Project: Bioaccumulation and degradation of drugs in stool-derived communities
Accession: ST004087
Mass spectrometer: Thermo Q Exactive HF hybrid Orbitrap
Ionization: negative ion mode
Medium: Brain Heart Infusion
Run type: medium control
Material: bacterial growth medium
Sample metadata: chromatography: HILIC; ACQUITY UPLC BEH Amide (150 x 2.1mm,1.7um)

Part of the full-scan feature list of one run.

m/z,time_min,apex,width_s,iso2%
221.939,2.44,1.2e5,3,-
168.836,2.44,1.0e5,2,-
325.862,2.44,9.5e4,3,-
194.905,2.45,8.1e5,3,-
117.928,2.45,7.1e5,6,-
213.880,2.45,6.0e5,3,-
188.056,2.45,4.1e5,5,-
316.010,2.45,3.5e5,3,-
355.036,2.45,3.4e5,2,-
177.903,2.45,2.8e5,3,-
135.894,2.45,2.5e5,3,-
117.918,2.45,2.3e5,5,-
243.900,2.45,2.0e5,3,-
102.931,2.45,1.9e5,3,-
277.033,2.45,1.6e5,3,-
245.897,2.45,1.5e5,2,-
159.029,2.45,1.5e5,3,-
192.967,2.45,1.3e5,4,-
195.906,2.45,1.1e5,3,-
199.978,2.45,1.1e5,3,-
213.978,2.45,9.6e4,4,-
146.045,2.45,1.4e6,2,-
99.925,2.45,9.4e5,6,-
259.963,2.45,8.9e5,4,-
116.920,2.45,8.6e5,5,20
101.933,2.45,8.3e5,5,-
136.891,2.45,8.1e5,3,-
218.960,2.45,7.3e5,2,-
145.923,2.45,4.9e5,5,-
98.938,2.45,4.8e5,3,-
113.925,2.45,4.3e5,5,-
114.933,2.45,3.4e5,6,-
202.996,2.45,3.1e5,6,-
113.008,2.45,2.9e5,5,-
259.987,2.45,2.2e5,2,-
355.064,2.45,2.1e5,2,-
142.928,2.45,2.0e5,5,-
327.073,2.45,1.9e5,3,-
216.854,2.45,1.8e5,3,-
275.958,2.45,1.7e5,4,-
199.963,2.45,1.6e5,4,-
275.075,2.45,1.5e5,2,-
302.024,2.45,1.5e5,2,-
96.969,2.45,1.4e5,8,-
287.958,2.45,1.3e5,3,-
261.059,2.45,1.2e5,3,-
185.962,2.45,1.2e5,4,-
239.903,2.45,9.2e4,5,-
213.957,2.46,4.9e5,4,-
326.111,2.46,3.4e5,2,-
341.048,2.46,3.3e5,2,-
131.034,2.46,3.1e5,10,-
202.957,2.46,3.0e5,4,-
156.093,2.46,2.9e5,2,-
219.077,2.46,2.6e5,2,-
400.148,2.46,2.3e5,2,-
233.028,2.46,1.6e5,5,-
316.082,2.46,1.6e5,2,-
191.019,2.46,1.3e5,5,-
141.936,2.46,1.2e5,4,-
187.958,2.46,1.1e5,4,-
212.911,2.46,1.0e5,5,-
89.024,2.47,1.4e6,29,-
256.083,2.47,7.1e5,2,-
301.995,2.47,3.7e5,3,-
270.099,2.47,3.5e5,2,-
405.177,2.47,3.1e5,2,-
273.942,2.47,2.7e5,4,-
179.001,2.47,2.4e5,4,-
239.077,2.47,1.8e5,3,-
98.024,2.47,1.7e5,6,-
72.992,2.47,1.1e5,7,-
245.947,2.47,1.0e5,4,-
174.014,2.47,9.8e4,2,-
91.019,2.47,9.7e4,8,-
138.055,2.47,8.8e5,2,-
319.094,2.47,5.0e5,2,-
122.024,2.47,4.9e5,3,-
172.017,2.47,3.5e5,2,-
253.976,2.47,3.1e5,2,-
456.142,2.47,2.2e5,2,-
540.103,2.47,1.7e5,1,-
136.040,2.47,1.4e5,2,-
250.033,2.47,1.2e5,2,-
266.007,2.47,1.1e5,2,-
299.099,2.48,9.0e5,4,17
235.926,2.48,3.0e5,9,-
192.928,2.48,2.4e5,5,-
163.897,2.48,1.8e5,5,-
280.104,2.48,1.1e5,4,-
119.907,2.48,9.9e4,4,-
103.003,2.48,9.5e4,6,-
329.099,2.49,6.3e5,2,-
142.050,2.49,5.3e5,2,-
113.988,2.49,4.1e5,9,-
274.055,2.49,1.4e5,3,-
153.868,2.49,1.3e5,5,-
541.266,2.49,1.1e5,2,-
323.050,2.49,8.4e5,2,-
245.033,2.49,7.1e5,2,-
